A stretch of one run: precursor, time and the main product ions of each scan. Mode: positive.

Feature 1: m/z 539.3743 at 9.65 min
strong (>30%): 299.1607 313.1768 539.3701
medium (5-30%): 213.1210 249.1814 300.1587 314.1814 315.1611 430.3743 432.0819

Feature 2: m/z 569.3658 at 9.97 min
strong (>30%): 80.0214 251.7612 256.2624 284.2578 321.2811 329.1541 373.8907 456.0917 496.5119 548.4597

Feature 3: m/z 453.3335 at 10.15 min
strong (>30%): 121.9035 187.0325 188.0354 450.3112
medium (5-30%): 66.0763 139.0716 158.9312 192.1403 272.1921 446.1173

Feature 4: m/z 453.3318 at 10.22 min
strong (>30%): 187.0334
medium (5-30%): 93.0220 186.8593 188.0342 189.0326 205.0599 236.0703 382.2318 451.2092 453.3274

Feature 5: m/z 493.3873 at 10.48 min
strong (>30%): 381.2564 493.3875
medium (5-30%): 181.1880 187.0327 246.2277 257.1731 261.2269 296.2415 382.2537 490.3828

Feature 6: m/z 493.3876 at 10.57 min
strong (>30%): 381.2564 493.3807
medium (5-30%): 160.9309 177.1603 187.0321 269.1322 380.6662 382.2572 459.2653 483.1998

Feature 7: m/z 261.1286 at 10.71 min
strong (>30%): 118.0566 143.0661 148.8444 173.0940 175.0582 176.9857 213.1411 247.1114 248.1361 249.1484

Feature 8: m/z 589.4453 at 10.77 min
strong (>30%): 191.1755 205.1880 265.1771 265.2738 389.1530 415.8604 474.3148 530.3721 531.4288 587.4268

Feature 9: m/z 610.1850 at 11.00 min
strong (>30%): 172.1102 221.0886 239.0935 285.0068 355.0655 356.0723 371.0933 373.0923 415.0349
medium (5-30%): 153.0643

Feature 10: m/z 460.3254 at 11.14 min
strong (>30%): 460.3194
medium (5-30%): 165.0848 173.0597 190.1164 261.2525 314.1228 325.1383 342.2604 347.1791 457.2653

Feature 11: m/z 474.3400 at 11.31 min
strong (>30%): 474.3407
medium (5-30%): 104.8623 172.1108 208.0388 311.2928 356.2293 394.2319 431.9872
weak (<5%): 426.1617 471.4600

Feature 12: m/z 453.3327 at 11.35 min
strong (>30%): 187.0345 371.1609
medium (5-30%): 173.0757 191.1026 282.8576 283.2658 338.1487 353.7216 451.2492 451.4013

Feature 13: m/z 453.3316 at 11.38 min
strong (>30%): 187.0318
medium (5-30%): 115.9614 168.9173 188.0358 189.0407 223.0894 278.1477 311.0433 440.2771 451.2411

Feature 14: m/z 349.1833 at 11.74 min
strong (>30%): 95.0918 125.0013 184.0690 185.2106 220.0378 264.2749 313.8990 347.1694 349.1819
medium (5-30%): 153.1633

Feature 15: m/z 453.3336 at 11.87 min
strong (>30%): 187.0334
medium (5-30%): 67.8845 186.9271 186.9978 187.9836 188.0358 205.0455 284.2573 306.0121 336.2274

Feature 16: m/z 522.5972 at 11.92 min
strong (>30%): 522.5915
medium (5-30%): 117.9616 165.0927 170.9368 177.1127 217.0526 392.0226 432.9872 443.9611 477.5417

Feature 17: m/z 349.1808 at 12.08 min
strong (>30%): 184.0699 349.1765
medium (5-30%): 61.0921 105.0679 166.1064 181.0732 256.2495 278.9609 292.2334 302.7993

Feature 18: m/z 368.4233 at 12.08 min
strong (>30%): 156.9843 177.1578 186.1423 210.1004 257.1577 324.3199 334.3632 350.1845 368.4200
medium (5-30%): 209.2364

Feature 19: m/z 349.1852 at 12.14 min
strong (>30%): 166.0344 184.0703 184.1611 264.2632 267.0323 319.9913 330.1500 334.1482 335.2653 347.2647

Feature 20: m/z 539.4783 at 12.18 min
strong (>30%): 536.6103 539.4822
medium (5-30%): 71.9210 331.1669 430.4462 447.5351 455.9771 501.5102 536.9966 537.3514

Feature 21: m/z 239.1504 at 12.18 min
strong (>30%): 140.0634 150.1285 195.0937 196.0956 208.1085 209.1091 211.1280 223.0924 224.1263 226.1059

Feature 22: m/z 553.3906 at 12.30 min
strong (>30%): 313.1771 550.6204 551.6277
medium (5-30%): 122.0968 133.8928 168.1166 225.0688 243.2190 405.2053 489.2428

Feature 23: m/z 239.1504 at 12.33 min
strong (>30%): 62.0469 118.8422 155.0835 174.9776 196.1034 206.0833 223.1172 223.1343 224.1295 239.1532

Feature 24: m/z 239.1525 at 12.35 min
strong (>30%): 181.0848 195.0845 197.1032 208.0550 208.1118 210.1112 223.1173 224.1227 227.1200 237.1346

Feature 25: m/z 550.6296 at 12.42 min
strong (>30%): 107.0486 121.1054 124.0825 166.0906 264.2669 266.2842 267.8159 313.1734 482.4342 526.1729

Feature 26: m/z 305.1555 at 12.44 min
strong (>30%): 171.8009 274.1380 288.1602 303.1621 305.1539
medium (5-30%): 107.0811 159.0816 279.0999 287.1617 303.1359

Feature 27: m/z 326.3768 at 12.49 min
strong (>30%): 108.0838 139.0765 168.0859 174.1502 185.2046 186.2210 187.2265 192.1350 209.1213 299.1313

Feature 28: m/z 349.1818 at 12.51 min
strong (>30%): 66.0732 122.0619 184.0806 349.1851
medium (5-30%): 95.0877 166.0603 209.0984 211.1974 329.1900 334.1088

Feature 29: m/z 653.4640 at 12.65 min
strong (>30%): 155.0268 264.2627 265.2663 653.4728
medium (5-30%): 48.9273 282.2753 283.2794 490.1503 598.5208 636.6592

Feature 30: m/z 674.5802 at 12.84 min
strong (>30%): 311.1337 671.6091 672.6295
medium (5-30%): 206.1604 264.2670 283.2597 312.2524 430.2923 670.5938 672.4482

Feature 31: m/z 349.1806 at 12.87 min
strong (>30%): 107.0503 129.9843 160.9561 166.0626 167.1331 264.2595 268.2819 291.1664 347.3538 349.1772

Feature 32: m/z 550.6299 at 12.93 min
strong (>30%): 550.6243
medium (5-30%): 169.1937 263.1980 313.1825 326.9126 365.3248 461.3558 481.2601 501.7407 548.6075

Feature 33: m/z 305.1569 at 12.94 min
strong (>30%): 91.0548 151.9638 173.1095 212.2349 255.0978 262.1652 273.1577 290.1712 303.1414 305.1532

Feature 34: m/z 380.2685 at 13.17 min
strong (>30%): 175.9975 295.1865 313.2014 331.2073 337.1071 337.1958 342.2500 343.1939 343.7234 372.2813

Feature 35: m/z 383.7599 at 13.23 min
strong (>30%): 121.1060 179.9697 214.9190 224.1452 249.1612 295.1895 313.2024 331.2061 343.1925 372.2774

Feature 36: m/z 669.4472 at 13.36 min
strong (>30%): 168.0644 366.1319 533.1957 547.0905 554.8121 568.6804 574.7914 578.7129 598.6373
medium (5-30%): 458.2047

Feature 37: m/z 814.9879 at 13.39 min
strong (>30%): 184.0673 274.0880 366.1378 415.9740 547.2579 627.5328 628.5331 629.5417 750.8314 812.5620

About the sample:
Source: Homo sapiens
Mass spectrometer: maXis
Extract: ethyl acetate then methanol
Clinical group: cystic fibrosis
Method: LC-MS/MS positive mode, maXis qTOF
Material: sputum
Data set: Longitudinal CF Sputum Through Exacerbation UPLC-MS/MS
